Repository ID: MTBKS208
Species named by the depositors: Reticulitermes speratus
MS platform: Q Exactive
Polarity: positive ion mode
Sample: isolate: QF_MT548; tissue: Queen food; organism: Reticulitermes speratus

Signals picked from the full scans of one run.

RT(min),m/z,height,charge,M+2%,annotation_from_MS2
33.69,716.5231,4.3e5,1,11,PE 34:2; C39H74NO8P [M+H]+
33.75,704.5229,1.9e5,1,13,
33.77,729.5911,5.0e5,1,10,SM 36:2;O2; C41H81N2O6P [M+H]+
33.96,555.8538,2.2e5,-,-,
34.03,742.5388,3.8e6,1,12,PE 36:3; C41H76NO8P [M+H]+
34.03,780.4945,8.0e5,1,14,
34.03,764.5204,7.0e5,1,11,
34.03,818.4506,1.5e5,1,25,
34.03,786.5027,1.4e5,1,-,
34.06,802.4765,2.5e5,1,13,
34.15,555.8540,6.7e5,-,-,
34.15,573.9004,4.9e5,-,-,
34.15,379.0137,1.5e5,-,-,
34.18,368.3888,1.5e5,1,-,
34.18,336.8427,1.4e5,-,-,
34.22,550.6289,2.8e5,1,-,
34.36,760.5856,1.2e6,1,11,PC 34:1; C42H82NO8P [M+H]+
34.43,610.1847,1.0e7,1,43,
34.46,734.5703,3.5e5,1,11,
34.57,304.2339,1.6e5,-,-,
34.64,731.6068,2.6e5,1,-,SM 36:1;O2; C41H83N2O6P [M+H]+
34.69,760.5858,1.4e7,1,12,PC 34:1; C42H82NO8P [M+H]+
34.69,798.5416,2.0e6,1,15,
34.69,782.5675,1.1e6,1,12,
34.69,866.5294,3.0e5,1,18,
34.69,850.5556,2.0e5,1,-,
34.74,522.5975,1.6e5,1,-,
34.76,304.2629,1.8e5,-,-,
34.80,555.8540,2.1e6,1,8,
34.80,573.9005,1.4e6,1,5,
34.80,468.8453,5.9e5,-,-,
34.80,470.8457,5.2e5,1,30,
34.80,527.8594,5.0e5,1,12,
34.80,569.9061,4.7e5,1,63,
34.80,550.8753,3.5e5,1,-,
34.80,593.8101,3.5e5,1,-,
34.80,451.8145,3.4e5,-,-,
34.80,530.9033,3.4e5,-,-,
34.80,615.9116,3.1e5,1,-,
34.80,511.8725,2.9e5,-,-,
